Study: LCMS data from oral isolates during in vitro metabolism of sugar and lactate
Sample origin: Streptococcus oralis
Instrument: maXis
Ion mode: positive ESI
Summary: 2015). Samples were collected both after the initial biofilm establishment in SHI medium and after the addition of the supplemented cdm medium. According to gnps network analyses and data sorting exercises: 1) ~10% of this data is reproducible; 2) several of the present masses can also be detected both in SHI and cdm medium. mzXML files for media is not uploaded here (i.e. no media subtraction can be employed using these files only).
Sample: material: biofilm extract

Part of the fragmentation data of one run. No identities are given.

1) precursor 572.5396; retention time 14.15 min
**main peaks (15-100%)** 147.1253 / 150.1266 / 156.1331 / 217.1970 / 218.9192 / 263.2344 / 283.3147 / 336.3629 / 570.5123 / 572.5395
**other peaks (0-15%)** 97.1031 / 121.1000 / 124.0836 / 146.1035 / 149.0215 / 158.9634 / 172.1164 / 187.1395 / 191.1783 / 256.2613 / 261.2297 / 267.2926 / 270.2978 / 281.3069 / 285.2193 / 436.8648 / 531.2544 / 570.4337

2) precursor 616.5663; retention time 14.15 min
**main peaks (15-100%)** 173.0776 / 174.0814 / 616.5623
**other peaks (0-15%)** 150.1348 / 171.1007 / 226.9526 / 230.1857 / 251.1827 / 255.9332 / 270.9723 / 311.1992 / 312.3202 / 329.1818 / 361.2669 / 362.9371 / 390.3169 / 408.2555 / 411.9109 / 413.0346 / 417.2519 / 422.8973 / 450.2861 / 483.3536 / 573.4959 / 613.4739 / 613.5319 / 614.4709 / 614.5458

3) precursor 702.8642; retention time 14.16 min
**main peaks (15-100%)** 128.1378 / 129.9941 / 149.0191 / 150.1244 / 151.1289 / 155.0805 / 158.9632 / 184.0759 / 224.9766 / 226.9523 / 329.1674 / 400.8260 / 430.9149 / 464.1376 / 469.3251 / 481.9230 / 497.1852 / 498.8999 / 524.8562 / 540.8757 / 573.5370 / 634.8812 / 635.9774 / 657.6250 / 665.5596 / 699.6228 / 700.6796 / 701.0108

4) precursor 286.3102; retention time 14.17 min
**main peaks (15-100%)** 216.9197 / 284.2921 / 286.3117
**other peaks (0-15%)** 145.1019 / 217.0737 / 219.1075 / 239.0223 / 244.8887 / 267.2143 / 269.1797 / 269.2972 / 271.1359 / 284.1176 / 284.3214

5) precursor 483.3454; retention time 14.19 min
**main peaks (15-100%)** 480.5522 / 483.3451
**other peaks (0-15%)** 134.9993 / 186.1770 / 208.9668 / 217.1029 / 226.9599 / 228.1127 / 242.2794 / 256.2960 / 265.9604 / 271.8671 / 329.1778 / 343.1882 / 348.7089 / 398.9987 / 401.9739 / 412.9290 / 417.9468 / 438.9884 / 447.7931 / 464.5102 / 480.3715 / 481.2541 / 481.3468 / 481.4026 / 481.4724 / 481.5498

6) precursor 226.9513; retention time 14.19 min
**main peaks (15-100%)** 90.9761 / 97.1011 / 111.0270 / 111.1193 / 112.1201 / 126.9733 / 153.1358 / 158.9642 / 163.1508 / 169.0811 / 170.1486 / 180.0823 / 184.2115 / 185.1059 / 197.1055 / 197.2229 / 198.1183 / 211.1272 / 225.1376 / 225.2003

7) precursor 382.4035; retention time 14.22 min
**main peaks (15-100%)** 340.3531 / 382.4043
**other peaks (0-15%)** 158.1489 / 158.9633 / 159.1555 / 173.0718 / 175.9560 / 177.0692 / 216.9207 / 226.9480 / 243.9336 / 252.2783 / 257.9282 / 315.1825 / 316.9658 / 354.1264 / 380.3779

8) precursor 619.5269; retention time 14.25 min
**main peaks (15-100%)** 108.0775 / 135.1151 / 173.0745 / 226.9511 / 247.9318 / 256.2644 / 259.1462 / 270.9883 / 289.9510 / 290.2595 / 324.3322 / 344.8659 / 352.3535 / 392.9675 / 393.9725 / 457.9923 / 475.9926 / 477.9893 / 485.1702 / 489.8721 / 540.0052 / 550.4852 / 558.0021 / 575.5262 / 616.4794 / 616.5665 / 617.4305 / 617.5734

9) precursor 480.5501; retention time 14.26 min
**main peaks (15-100%)** 480.5480
**other peaks (0-15%)** 107.9637 / 135.0018 / 195.1241 / 216.9243 / 226.9503 / 229.2686 / 236.9838 / 242.2983 / 244.9761 / 256.2994 / 261.1364 / 281.9448 / 329.1745 / 362.9332 / 433.3816 / 438.9680 / 439.2849 / 441.2852 / 442.3269 / 446.2870 / 453.2301 / 465.2272 / 478.2642 / 478.3205 / 478.4165 / 478.4905 / 478.5268

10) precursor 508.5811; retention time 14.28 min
**main peaks (15-100%)** 508.5793
**other peaks (0-15%)** 135.0042 / 240.2317 / 240.2640 / 243.2750 / 254.2896 / 256.2604 / 256.2961 / 268.2564 / 270.3122 / 282.3224 / 284.2878 / 294.2264 / 304.9774 / 363.1302 / 371.1766 / 380.3856 / 442.9632 / 443.2606 / 464.5034 / 490.5277 / 492.5104 / 492.5450 / 498.6992 / 505.3927 / 505.5235 / 506.5179 / 506.5511

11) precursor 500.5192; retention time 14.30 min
**main peaks (15-100%)** 158.9622 / 226.9488 / 227.9583 / 362.9261 / 497.5767 / 500.5199
**other peaks (0-15%)** 129.9872 / 150.1313 / 194.1799 / 228.9552 / 231.0983 / 233.1116 / 247.1176 / 252.9172 / 265.9601 / 272.3203 / 307.1361 / 320.8682 / 349.1701 / 363.9251 / 426.2187 / 430.9153 / 433.1370 / 495.5663 / 497.3605 / 498.3654 / 498.5303 / 498.9837

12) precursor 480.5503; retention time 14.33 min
**main peaks (15-100%)** 477.4932 / 480.5499
**other peaks (0-15%)** 134.9995 / 151.0204 / 214.2622 / 217.1063 / 218.9163 / 219.0901 / 222.0666 / 242.2829 / 243.2907 / 243.9399 / 267.1169 / 276.9445 / 314.1024 / 325.8753 / 336.3629 / 436.9480 / 437.3850 / 451.1734 / 478.2686 / 478.5393 / 479.0393

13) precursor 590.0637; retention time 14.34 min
**main peaks (15-100%)** 150.1290 / 173.0771 / 181.9542 / 215.0845 / 217.0944 / 226.9527 / 284.2990 / 389.2520 / 524.0176 / 528.4095 / 546.4815 / 587.3953 / 587.5424 / 588.5356 / 590.0710
**other peaks (0-15%)** 197.9729 / 233.2273 / 242.8470 / 315.0060 / 326.9108 / 340.2212 / 350.3167 / 423.3927 / 439.1224 / 525.2302 / 549.3886 / 549.4556 / 588.4760

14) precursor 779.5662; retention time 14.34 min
**main peaks (15-100%)** 115.0537 / 135.0041 / 150.1252 / 165.1450 / 168.0994 / 172.1164 / 197.9841 / 206.0913 / 217.0944 / 254.2009 / 265.9622 / 270.9821 / 315.0060 / 339.2894 / 381.1159 / 472.9258 / 495.2920 / 497.3008 / 511.3612 / 533.3758 / 696.0138 / 731.0346 / 736.6237 / 777.5602 / 777.5979 / 777.7039 / 777.7723 / 779.5642

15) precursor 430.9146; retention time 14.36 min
**main peaks (15-100%)** 158.9614 / 226.9500 / 227.9475
**other peaks (0-15%)** 164.1464 / 213.1071 / 230.9986 / 295.1318 / 319.0491 / 348.0368 / 362.9340 / 366.2468 / 387.1814 / 391.1980 / 406.0666 / 428.2468 / 428.3045 / 428.3333 / 429.3159

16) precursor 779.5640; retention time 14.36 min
**main peaks (15-100%)** 150.1271 / 472.8995 / 779.5627
**other peaks (0-15%)** 151.1307 / 158.9608 / 173.0849 / 185.0356 / 217.0972 / 226.9449 / 287.2394 / 312.2918 / 336.9251 / 339.2845 / 359.2080 / 401.9383 / 430.9033 / 450.8308 / 454.2517 / 479.8584 / 497.2983 / 523.3229 / 578.7917 / 619.5319 / 644.0026 / 678.6699 / 729.3240 / 734.5121 / 775.6199

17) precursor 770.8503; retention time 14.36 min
**main peaks (15-100%)** 123.0924 / 135.0063 / 135.1058 / 136.1163 / 150.1264 / 151.1292 / 158.9623 / 172.1122 / 186.1364 / 215.1077 / 226.9495 / 233.1694 / 281.1666 / 310.9989 / 362.9299 / 362.9634 / 401.9383 / 634.8931 / 722.8939 / 724.6608 / 767.7305 / 768.5584
**other peaks (0-15%)** 177.0506 / 430.9037 / 518.3062 / 636.8858 / 702.8929 / 727.4796

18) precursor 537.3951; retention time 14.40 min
**main peaks (15-100%)** 284.2940 / 537.3932
**other peaks (0-15%)** 129.9849 / 135.1151 / 138.1276 / 200.9608 / 242.2456 / 265.9596 / 268.2955 / 271.3243 / 282.3493 / 283.3166 / 284.3462 / 285.2975 / 320.1166 / 322.1388 / 329.3551 / 336.9311 / 337.9416 / 366.1300 / 402.8367 / 411.4465 / 439.1598 / 495.2964 / 508.3457 / 534.5103 / 534.5603 / 535.4003

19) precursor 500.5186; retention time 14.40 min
**main peaks (15-100%)** 226.9513 / 227.9544 / 294.9344 / 362.9286 / 500.5139
**other peaks (0-15%)** 90.9762 / 158.9632 / 173.0771 / 184.8868 / 228.9507 / 238.1003 / 266.9641 / 294.2197 / 295.9257 / 309.9925 / 357.3322 / 363.9272 / 430.9134 / 432.9840 / 460.3635 / 472.3502 / 479.5229 / 496.5551 / 497.3578 / 497.5745 / 498.2640 / 498.3650 / 498.4070

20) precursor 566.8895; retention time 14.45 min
**main peaks (15-100%)** 158.9642 / 226.9499 / 228.9507 / 362.9240 / 430.9108 / 564.5255 / 564.6165 / 564.6348
**other peaks (0-15%)** 117.0696 / 130.9949 / 151.1332 / 179.9736 / 254.2800 / 268.2983 / 270.2791 / 278.1423 / 294.9434 / 317.8322 / 343.1506 / 366.3091 / 431.9218 / 478.5227 / 498.9101 / 520.5761 / 522.5579 / 523.5456 / 529.3266 / 552.4454

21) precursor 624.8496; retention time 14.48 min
**main peaks (15-100%)** 158.9723 / 265.9542 / 266.2788 / 270.9760 / 352.8966 / 393.9714 / 420.8832 / 477.9902 / 584.5059 / 622.0295 / 623.0241
**other peaks (0-15%)** 107.0827 / 217.0742 / 217.1094 / 226.9515 / 244.9267 / 247.9385 / 264.2705 / 270.9138 / 311.2874 / 333.9439 / 342.1112 / 345.9837 / 394.9750 / 488.8596 / 558.0157 / 583.4739 / 608.0792

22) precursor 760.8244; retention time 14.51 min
**main peaks (15-100%)** 136.1137 / 150.1255 / 158.9626 / 216.9201 / 218.9253 / 226.9507 / 287.0037 / 352.8995 / 362.9320 / 381.2834 / 394.8927 / 406.3560 / 420.8876 / 430.9110 / 437.5061 / 438.9142 / 474.9427 / 477.3729 / 498.4289 / 554.9355 / 558.8525 / 624.8420 / 715.4495 / 722.6328 / 757.6041
**other peaks (0-15%)** 268.9451 / 309.9964 / 405.9629
